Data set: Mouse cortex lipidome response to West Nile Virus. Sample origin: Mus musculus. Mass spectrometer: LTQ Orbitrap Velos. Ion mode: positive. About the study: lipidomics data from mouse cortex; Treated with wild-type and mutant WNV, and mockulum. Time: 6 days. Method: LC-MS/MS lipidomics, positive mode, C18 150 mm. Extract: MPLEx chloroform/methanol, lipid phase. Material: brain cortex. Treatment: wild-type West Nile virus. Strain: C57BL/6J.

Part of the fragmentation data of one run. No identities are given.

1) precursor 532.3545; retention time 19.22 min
peak_list = {146.9814: 53, 319.1087: 147, 327.2886: 42, 375.1710: 999, 431.2336: 242, 473.2638: 22, 487.2960: 28}

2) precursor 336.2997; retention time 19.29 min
peak_list = {261.1995: 94, 263.0550: 65, 280.2469: 156, 291.1423: 323, 293.2479: 620, 295.2538: 141, 301.2216: 231, 318.0548: 124, 319.3156: 999, 323.1682: 130}

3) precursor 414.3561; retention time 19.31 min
peak_list = {137.0055: 39, 148.0117: 95, 159.0498: 41, 253.3116: 66, 321.3556: 40, 355.2542: 999, 356.2884: 796, 395.3364: 42, 396.4153: 78, 397.3487: 278}

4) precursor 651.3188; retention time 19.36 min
peak_list = {167.0551: 24, 201.1701: 39, 203.0405: 41, 219.0801: 441, 341.3110: 190, 367.2089: 31, 575.4825: 52, 595.2529: 999, 595.9129: 31, 633.4780: 74}

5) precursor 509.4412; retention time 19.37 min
peak_list = {355.3152: 23, 411.3203: 27, 421.3025: 121, 422.2188: 999, 453.2142: 268, 454.0729: 37, 465.2348: 24, 481.4429: 34, 491.2668: 159}

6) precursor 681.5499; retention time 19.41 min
peak_list = {187.2016: 447, 299.1078: 506, 480.3465: 406, 583.6696: 585, 607.7086: 638, 622.5869: 999, 623.5591: 564, 637.2377: 376, 645.5649: 366, 663.5292: 826}

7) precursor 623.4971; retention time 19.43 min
peak_list = {176.9920: 165, 184.0730: 888, 185.0767: 155, 203.0522: 156, 265.0080: 453, 283.0185: 999, 341.3042: 890, 443.2527: 646, 461.2627: 281, 623.5001: 113}

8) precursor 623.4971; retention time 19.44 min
peak_list = {184.0280: 93, 282.9663: 148, 283.9840: 46, 292.2793: 171, 357.1640: 57, 443.2794: 568, 444.2546: 999, 493.3807: 58, 605.4946: 182, 606.5073: 285}

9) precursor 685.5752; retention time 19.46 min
peak_list = {294.2326: 155, 295.1621: 156, 296.2399: 231, 429.1235: 182, 430.0788: 186, 431.0719: 163, 609.4512: 374, 626.3229: 205, 627.4292: 999, 667.4431: 163}

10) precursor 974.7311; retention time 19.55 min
peak_list = {194.1145: 702, 206.1151: 131, 220.1303: 782, 233.1383: 180, 250.1408: 999, 280.1513: 312, 318.2401: 150, 334.2341: 280, 350.2299: 243, 974.7357: 136}

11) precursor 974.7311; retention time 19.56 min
peak_list = {250.1256: 179, 547.4207: 135, 645.5873: 474, 647.5700: 165, 677.5615: 304, 887.4540: 391, 914.0260: 134, 915.4927: 424, 956.4803: 537, 974.7181: 999}

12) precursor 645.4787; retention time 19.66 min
peak_list = {184.0753: 999, 249.2391: 40, 333.2078: 39, 348.3683: 47, 465.1630: 98, 466.4745: 41, 502.5284: 38, 586.7008: 94, 599.4615: 59, 627.3928: 53}

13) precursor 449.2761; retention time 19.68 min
peak_list = {309.3090: 121, 313.3326: 112, 393.1261: 999, 404.3444: 102, 405.3243: 175, 414.4102: 85, 417.2076: 89, 430.0169: 89, 431.3250: 955, 432.3261: 326}

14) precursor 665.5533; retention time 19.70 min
peak_list = {164.9199: 162, 180.0990: 520, 184.0727: 497, 194.1146: 999, 223.1172: 343, 224.1254: 135, 296.1444: 88, 336.2479: 125, 350.2311: 94, 352.2454: 314}

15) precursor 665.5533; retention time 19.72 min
peak_list = {414.9078: 135, 437.1673: 376, 480.2702: 138, 525.2063: 178, 566.3765: 175, 605.2349: 999, 606.4639: 353, 609.3254: 357, 637.4937: 143, 647.4525: 296}

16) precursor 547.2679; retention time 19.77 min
peak_list = {220.8978: 668, 341.7853: 188, 443.2857: 225, 449.4212: 217, 491.1176: 545, 505.1561: 233, 517.5419: 265, 528.5370: 778, 529.5510: 999, 530.4260: 194}

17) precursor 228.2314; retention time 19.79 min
peak_list = {95.0927: 107, 102.0029: 108, 156.0200: 164, 168.0562: 99, 168.9930: 123, 183.0128: 189, 184.1782: 114, 193.0918: 162, 210.1544: 466, 211.0984: 999}

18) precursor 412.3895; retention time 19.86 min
peak_list = {301.1649: 124, 309.2778: 318, 313.2599: 76, 349.4118: 95, 356.1085: 57, 367.2803: 329, 394.3831: 58, 395.3076: 999, 396.2386: 106, 404.3324: 71}

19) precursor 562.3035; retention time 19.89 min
peak_list = {421.4072: 124, 433.1487: 999, 489.2400: 90, 502.2436: 91, 504.4579: 371, 506.2768: 960, 517.4124: 116, 543.4327: 196, 544.4250: 421, 545.4362: 136}

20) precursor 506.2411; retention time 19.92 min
peak_list = {255.9305: 424, 301.1053: 999, 313.1835: 438, 413.1047: 529, 418.4425: 692, 419.3073: 231, 445.0651: 405, 449.9456: 588, 487.3449: 800, 488.3234: 524}

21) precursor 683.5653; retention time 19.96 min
peak_list = {172.1227: 196, 210.0987: 181, 276.2045: 155, 277.1596: 137, 280.2393: 142, 294.2003: 709, 296.2075: 131, 316.1653: 196, 354.2970: 138, 625.4241: 999}

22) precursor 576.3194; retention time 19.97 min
peak_list = {111.0437: 23, 119.0853: 999, 133.0645: 145, 135.0802: 25, 263.1273: 157}

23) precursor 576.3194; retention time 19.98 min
peak_list = {307.0289: 39, 397.2319: 63, 411.2406: 48, 433.1879: 39, 464.2871: 25, 531.2706: 999, 532.3675: 25, 557.4481: 35, 558.4359: 110, 559.4282: 58}

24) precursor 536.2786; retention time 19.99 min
peak_list = {149.0447: 123, 184.0730: 256, 281.0505: 170, 299.0611: 180, 377.0912: 72, 378.0939: 230, 379.0961: 321, 415.0353: 92, 434.1567: 441, 435.1588: 999}

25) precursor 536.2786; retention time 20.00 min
peak_list = {280.9688: 35, 433.1534: 66, 434.1455: 489, 435.1313: 999, 479.1573: 37, 480.1790: 119, 491.1868: 113, 503.0968: 70, 518.4524: 80, 519.1017: 152}

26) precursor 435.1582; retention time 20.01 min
peak_list = {154.0792: 65, 171.0678: 139, 246.9877: 80, 281.0882: 137, 320.9592: 99, 321.9882: 118, 322.9493: 314, 378.0448: 282, 379.0472: 999, 418.3517: 151}

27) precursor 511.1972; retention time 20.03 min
peak_list = {455.1172: 999}

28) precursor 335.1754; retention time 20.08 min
peak_list = {223.0916: 383, 243.1483: 327, 249.1353: 104, 271.1853: 513, 277.2598: 267, 279.0732: 999, 283.1862: 254, 307.1799: 117, 317.1985: 368, 318.1695: 161}

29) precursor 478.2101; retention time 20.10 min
peak_list = {341.3332: 250, 342.4081: 190, 391.1552: 59, 419.2329: 78, 433.2131: 999, 445.4064: 48, 459.4552: 186, 460.4205: 254, 461.4047: 131, 478.2156: 312}

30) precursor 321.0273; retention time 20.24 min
peak_list = {146.9691: 999, 165.0613: 90, 175.0870: 70, 208.9494: 46, 223.0951: 239, 239.0620: 103, 241.0504: 292, 254.9432: 164, 293.0219: 39, 302.3478: 47}

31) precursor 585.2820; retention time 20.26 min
peak_list = {487.2105: 196, 521.5225: 226, 522.3099: 282, 525.1022: 277, 527.4342: 210, 539.3658: 199, 566.4586: 335, 567.4271: 999, 568.3097: 759, 576.6329: 361}

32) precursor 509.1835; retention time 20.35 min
peak_list = {223.0253: 80, 279.1274: 111, 321.0382: 309, 335.2179: 159, 397.0939: 174, 421.2063: 75, 422.2712: 235, 453.1030: 999, 490.4037: 120, 491.4580: 118}

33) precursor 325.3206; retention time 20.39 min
peak_list = {147.1093: 111, 163.1299: 74, 189.1880: 89, 235.1943: 125, 253.1676: 999, 269.2000: 73, 271.1635: 180, 297.2270: 238, 307.2402: 253, 308.3172: 135}

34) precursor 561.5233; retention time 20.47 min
peak_list = {246.2220: 66, 247.3098: 45, 263.1729: 58, 264.2541: 122, 280.2397: 485, 281.2397: 999, 282.2613: 493, 364.3439: 78, 365.2405: 114, 543.4191: 79}

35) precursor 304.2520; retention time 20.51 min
peak_list = {84.1170: 52, 177.1046: 69, 182.1776: 123, 222.0424: 140, 229.9940: 110, 243.0722: 84, 259.3187: 244, 269.2475: 216, 287.2295: 999, 287.8656: 58}

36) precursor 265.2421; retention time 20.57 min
peak_list = {81.0884: 46, 83.0840: 69, 124.1612: 80, 136.1470: 49, 137.1750: 110, 166.0672: 54, 175.0743: 89, 191.2301: 118, 245.2795: 181, 247.2524: 999}

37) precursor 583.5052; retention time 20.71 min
peak_list = {266.9356: 165, 341.2646: 203, 375.9407: 183, 441.3583: 203, 442.4045: 999, 443.4261: 582, 473.1189: 238, 476.3491: 423, 565.4175: 578, 566.4415: 147}

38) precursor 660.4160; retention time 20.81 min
peak_list = {184.0045: 999, 364.1855: 504, 381.1577: 788, 409.3370: 503, 519.3629: 471, 548.3448: 449, 604.2712: 487, 627.7390: 492, 629.5534: 818, 642.4498: 485}

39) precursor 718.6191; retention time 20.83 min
peak_list = {242.2442: 102, 533.5428: 117, 577.4182: 352, 620.4010: 116, 638.6917: 145, 658.5117: 134, 662.7203: 265, 675.3616: 109, 682.5055: 462, 700.5427: 999}

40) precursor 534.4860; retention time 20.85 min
peak_list = {110.0599: 229, 280.2567: 118, 295.2744: 132, 327.2888: 182, 376.1754: 250, 377.0886: 538, 377.1765: 305, 393.2983: 512, 433.1523: 999, 433.2397: 356}

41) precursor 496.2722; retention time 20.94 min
peak_list = {104.1068: 487, 184.0728: 999, 440.3168: 58, 478.3281: 88}

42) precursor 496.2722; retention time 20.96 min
peak_list = {184.1787: 742, 274.1133: 933, 313.9578: 791, 366.1293: 999, 440.1530: 307, 450.3591: 453, 478.4451: 625, 479.3530: 477}

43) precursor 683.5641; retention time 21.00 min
peak_list = {294.0272: 163, 354.4183: 201, 465.4237: 98, 585.4999: 221, 596.4071: 338, 607.4333: 120, 623.2900: 104, 625.3481: 999, 651.9232: 97, 665.4695: 368}

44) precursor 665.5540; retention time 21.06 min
peak_list = {395.7637: 287, 423.2111: 282, 520.4117: 478, 541.0868: 264, 578.2986: 403, 607.4264: 870, 608.3112: 573, 647.2991: 999, 648.3508: 582, 655.9725: 349}

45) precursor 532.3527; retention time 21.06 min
peak_list = {319.1086: 175, 375.1709: 999, 431.2336: 194, 487.2971: 21}

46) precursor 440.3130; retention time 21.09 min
peak_list = {155.0096: 50, 266.2835: 658, 267.2867: 416, 268.2902: 999, 284.2937: 269, 285.2972: 190, 286.3006: 562, 366.2650: 174, 397.2689: 37, 422.2921: 618}

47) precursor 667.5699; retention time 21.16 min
peak_list = {267.2691: 222, 544.2496: 478, 569.4005: 419, 570.3869: 235, 583.3249: 338, 609.6271: 384, 624.4027: 308, 631.5602: 266, 641.2803: 296, 649.3208: 999}

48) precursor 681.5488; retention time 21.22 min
peak_list = {183.9899: 546, 292.2440: 341, 341.4103: 281, 509.3304: 383, 540.4629: 678, 583.5379: 382, 596.4567: 308, 623.4355: 322, 663.4742: 999, 664.6124: 254}

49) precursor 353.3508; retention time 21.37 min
peak_list = {199.2244: 112, 263.1078: 190, 281.2314: 190, 295.1062: 129, 307.2523: 331, 318.2742: 139, 321.3727: 141, 324.0497: 258, 335.3631: 458, 336.3834: 999}

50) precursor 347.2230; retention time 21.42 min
peak_list = {142.1475: 30, 206.0063: 490, 208.2028: 36, 235.1489: 32, 264.1297: 510, 265.1438: 85, 271.2495: 34, 329.2277: 40, 330.1637: 999, 331.1579: 304}

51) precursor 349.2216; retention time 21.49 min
peak_list = {144.0236: 54, 170.0786: 109, 206.0560: 30, 207.9567: 309, 208.9396: 30, 266.2139: 414, 304.2565: 21, 332.1739: 999, 333.2898: 96}

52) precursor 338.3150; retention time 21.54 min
peak_list = {151.1084: 69, 153.0629: 65, 251.1237: 84, 252.1371: 72, 275.2287: 160, 285.3007: 195, 302.2464: 88, 303.2127: 315, 320.2624: 483, 321.1833: 999}

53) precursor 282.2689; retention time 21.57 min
peak_list = {245.1888: 31, 246.1897: 67, 247.1591: 362, 264.2376: 158, 265.1843: 999}

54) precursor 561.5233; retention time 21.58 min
peak_list = {246.2198: 64, 263.2332: 57, 264.2103: 124, 265.2099: 82, 280.1624: 456, 281.2050: 999, 282.2346: 508, 529.4321: 55, 543.3043: 165, 544.4700: 76}

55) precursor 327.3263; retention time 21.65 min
peak_list = {132.8636: 192, 151.1169: 139, 225.0522: 146, 250.9354: 695, 282.2774: 695, 291.3245: 243, 292.2745: 999, 299.2687: 261, 310.3760: 501, 320.0945: 200}

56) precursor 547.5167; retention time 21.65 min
peak_list = {146.9814: 999, 147.9845: 87, 266.1349: 22, 341.3041: 135, 342.3073: 480, 364.2885: 35, 487.2781: 93, 488.2819: 695}

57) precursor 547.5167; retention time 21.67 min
peak_list = {487.4044: 189, 488.3004: 999, 489.3615: 22, 502.3600: 25, 529.4629: 45, 530.4028: 43}

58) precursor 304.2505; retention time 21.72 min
peak_list = {212.2370: 42, 213.8183: 33, 248.2334: 36, 270.8944: 41, 270.9495: 31, 286.2521: 126, 304.2487: 999}

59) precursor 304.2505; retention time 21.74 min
peak_list = {136.0112: 109, 164.1770: 35, 203.0587: 41, 234.1293: 53, 243.2354: 48, 259.2616: 77, 268.2765: 92, 276.0915: 105, 286.3063: 481, 287.2191: 999}

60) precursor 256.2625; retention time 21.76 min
peak_list = {144.1271: 313, 154.1925: 154, 168.0629: 313, 182.1384: 186, 197.0972: 243, 201.2361: 384, 210.2140: 210, 220.2488: 646, 238.1786: 999, 241.2200: 215}

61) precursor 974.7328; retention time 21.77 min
peak_list = {194.1145: 607, 206.1143: 232, 220.1300: 721, 233.1378: 132, 250.1407: 595, 280.1510: 999, 318.2395: 168, 320.2555: 169, 350.2290: 429, 352.2449: 180}

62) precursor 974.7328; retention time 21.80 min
peak_list = {280.1362: 325, 350.2640: 493, 491.3135: 279, 506.2778: 999, 575.4589: 264, 577.3525: 586, 645.4855: 358, 647.6357: 254, 677.4664: 962, 974.7229: 320}

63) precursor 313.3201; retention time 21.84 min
peak_list = {109.0182: 441, 211.1931: 423, 213.0082: 996, 227.9813: 283, 239.3023: 772, 253.2005: 582, 257.0334: 554, 277.3008: 335, 295.2164: 999, 296.3089: 326}

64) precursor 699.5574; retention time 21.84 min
peak_list = {109.1007: 24, 155.1069: 25, 184.0728: 779, 185.0764: 118, 369.1813: 249, 542.2047: 81, 581.2466: 55, 598.2670: 528, 637.3018: 204, 654.3302: 999}

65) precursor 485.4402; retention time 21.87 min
peak_list = {120.9658: 20, 145.9971: 32, 176.9918: 273, 184.0723: 39, 195.0024: 66, 363.2848: 27, 425.2420: 32, 429.1564: 54, 443.2520: 999}

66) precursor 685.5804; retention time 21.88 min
peak_list = {263.1747: 144, 359.0268: 28, 526.1819: 28, 527.1837: 113, 528.1877: 146, 582.2449: 58, 583.2473: 451, 584.2502: 999, 639.3109: 81, 640.3129: 520}

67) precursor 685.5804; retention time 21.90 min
peak_list = {184.0290: 210, 263.1634: 78, 373.3763: 39, 544.5183: 55, 627.4816: 91, 639.4769: 82, 640.3831: 999, 667.4685: 72, 668.4935: 59, 674.6030: 59}

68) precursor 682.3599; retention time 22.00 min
peak_list = {394.0923: 22, 525.1750: 53, 526.1826: 162, 581.2394: 228, 582.2454: 999, 637.2894: 28, 638.3076: 557}

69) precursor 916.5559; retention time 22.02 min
peak_list = {184.0729: 46, 393.0852: 54, 525.1780: 278, 581.2416: 999, 637.3029: 249, 894.5226: 22}

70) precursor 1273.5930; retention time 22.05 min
peak_list = {468.9860: 26, 525.1456: 118, 581.2594: 413, 581.8624: 29, 637.3124: 999}

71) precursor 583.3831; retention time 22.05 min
peak_list = {337.0230: 225, 338.0264: 272, 339.0277: 261, 393.0854: 158, 394.0886: 338, 395.0909: 383, 470.1199: 129, 471.1226: 249, 526.1827: 286, 527.1854: 999}

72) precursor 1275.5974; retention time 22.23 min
peak_list = {469.2211: 23, 470.0736: 34, 525.1251: 167, 526.1462: 127, 581.3153: 322, 582.3267: 575, 583.3547: 28, 637.3488: 335, 638.4291: 999, 639.3135: 272}

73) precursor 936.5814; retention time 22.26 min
peak_list = {341.3378: 532, 613.6340: 239, 625.3124: 184, 681.1844: 239, 750.4380: 298, 751.6348: 378, 769.2467: 362, 863.7123: 67, 880.3514: 248, 918.5359: 999}

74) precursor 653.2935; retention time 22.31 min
peak_list = {169.0187: 329, 236.7822: 800, 239.1276: 335, 331.3380: 562, 341.2305: 443, 343.2664: 450, 368.2954: 321, 369.2576: 396, 465.7482: 320, 636.0680: 999}

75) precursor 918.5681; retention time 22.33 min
peak_list = {184.0729: 720, 280.2629: 82, 525.1893: 72, 526.1821: 219, 527.1838: 164, 581.2408: 439, 582.2444: 999, 583.2480: 813, 638.3063: 253, 639.3093: 323}

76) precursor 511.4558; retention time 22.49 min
peak_list = {226.9908: 170, 230.1319: 947, 245.0202: 234, 255.2745: 171, 285.3210: 225, 341.3374: 511, 354.1547: 144, 449.2052: 219, 455.1913: 233, 493.3178: 999}

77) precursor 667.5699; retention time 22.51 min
peak_list = {294.2679: 309, 328.1353: 327, 401.3666: 234, 439.3353: 420, 520.2951: 308, 526.3966: 272, 570.4133: 251, 608.1865: 495, 609.4547: 560, 650.0742: 999}

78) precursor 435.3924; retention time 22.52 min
peak_list = {154.0785: 423, 171.0963: 999, 400.3788: 30, 417.4223: 55, 418.3765: 769}

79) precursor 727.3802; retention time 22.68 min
peak_list = {184.0727: 466, 313.1171: 57, 369.1809: 393, 543.3652: 87, 557.2075: 119, 576.5437: 44, 613.2669: 659, 669.3290: 999, 674.1830: 45, 675.9697: 41}

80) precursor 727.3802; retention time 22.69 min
peak_list = {387.8104: 35, 571.5618: 46, 628.6276: 127, 666.1346: 34, 667.4110: 120, 668.3488: 137, 669.4153: 999, 683.4366: 35, 708.5032: 109, 709.5844: 96}

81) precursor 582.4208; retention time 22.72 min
peak_list = {147.1165: 237, 239.0461: 203, 337.0229: 999, 338.0262: 567, 393.0851: 574, 394.0883: 619, 469.1165: 176, 470.1198: 471, 525.1799: 155, 526.1824: 980}

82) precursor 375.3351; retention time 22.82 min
peak_list = {263.1856: 104, 319.1322: 999, 320.0413: 38}

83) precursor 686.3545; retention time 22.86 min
peak_list = {184.0862: 572, 344.9628: 274, 347.2687: 343, 349.3967: 331, 405.4192: 306, 535.5616: 241, 629.3505: 566, 652.5465: 228, 669.5901: 430, 670.4919: 999}

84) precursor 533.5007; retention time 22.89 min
peak_list = {313.2621: 114, 376.3249: 137, 387.1865: 99, 431.9521: 176, 457.4971: 130, 473.6852: 113, 477.4011: 186, 488.4080: 999, 515.3765: 450, 516.4778: 331}

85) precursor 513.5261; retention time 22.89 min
peak_list = {256.2170: 513, 257.2089: 999, 258.2128: 558, 495.4057: 26}

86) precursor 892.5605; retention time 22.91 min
peak_list = {184.0728: 676, 256.2625: 437, 257.2657: 215, 525.1789: 276, 581.2406: 999, 635.2860: 51, 636.2900: 225, 637.2984: 522, 709.4631: 178, 833.4572: 51}

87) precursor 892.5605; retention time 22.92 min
peak_list = {507.3819: 162, 625.1944: 150, 637.1123: 200, 723.3358: 188, 769.6302: 355, 813.8242: 173, 833.5509: 999, 848.5499: 221, 849.7556: 194, 874.6813: 751}

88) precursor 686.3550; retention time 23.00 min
peak_list = {184.0710: 182, 263.3158: 289, 279.1645: 131, 483.5021: 141, 545.4871: 394, 588.5297: 303, 630.3795: 205, 653.4627: 171, 668.3990: 999, 670.7127: 335}

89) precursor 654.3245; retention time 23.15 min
peak_list = {297.2807: 253, 339.3021: 222, 341.3515: 494, 342.2001: 164, 488.5845: 275, 531.3766: 258, 558.3847: 200, 599.1756: 999, 637.4885: 644, 638.4354: 302}

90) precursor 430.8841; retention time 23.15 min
peak_list = {98.9841: 702, 208.9525: 93, 210.9496: 49, 311.2938: 999, 312.2966: 48}

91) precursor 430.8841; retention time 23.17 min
peak_list = {311.2879: 999, 312.3304: 652, 320.8588: 188, 343.0814: 101, 359.3857: 49, 371.3611: 55, 375.2833: 43, 412.4030: 52, 413.3874: 170, 414.2810: 142}

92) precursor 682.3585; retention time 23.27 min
peak_list = {541.4950: 145, 583.4881: 102, 584.6259: 227, 623.4869: 224, 637.4683: 999, 663.5789: 94, 664.4242: 374, 665.0405: 105, 665.7259: 89, 682.3500: 585}

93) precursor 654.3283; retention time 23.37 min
peak_list = {193.8324: 586, 226.8753: 528, 388.2363: 984, 416.0819: 999, 513.7242: 938, 556.4256: 704, 585.3221: 620, 611.4653: 718, 635.8796: 794, 636.5770: 817}

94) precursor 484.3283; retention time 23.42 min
peak_list = {109.1018: 26, 155.0103: 50, 312.3174: 41, 341.3038: 280, 342.3071: 224, 343.3106: 999, 363.4178: 21}

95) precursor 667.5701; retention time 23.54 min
peak_list = {186.0291: 255, 268.1461: 255, 309.2008: 294, 310.3469: 302, 355.1178: 347, 569.4907: 491, 605.5237: 678, 607.2466: 328, 608.6298: 261, 649.5093: 999}

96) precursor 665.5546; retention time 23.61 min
peak_list = {184.0290: 677, 184.9763: 166, 412.3474: 188, 452.0948: 163, 491.3852: 182, 607.8936: 232, 609.0453: 529, 609.6864: 335, 647.4562: 999, 648.4202: 275}

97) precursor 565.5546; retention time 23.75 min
peak_list = {184.0780: 21, 266.2975: 36, 282.2219: 517, 283.2508: 999, 284.2568: 490, 425.3533: 31}

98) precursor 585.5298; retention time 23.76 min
peak_list = {304.1448: 33, 539.2830: 117, 540.2493: 999, 567.3270: 40, 568.4905: 45}

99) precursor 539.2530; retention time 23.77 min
peak_list = {130.9802: 46, 144.0070: 20, 158.9850: 395, 174.9189: 151, 230.9707: 341, 253.0388: 192, 287.1495: 26, 483.1717: 999}

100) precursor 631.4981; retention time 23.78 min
peak_list = {206.1146: 94, 208.1305: 40, 220.1303: 283, 221.1343: 27, 250.1409: 257, 264.1571: 32, 318.2399: 74, 320.2560: 30, 334.2345: 94, 631.5005: 999}
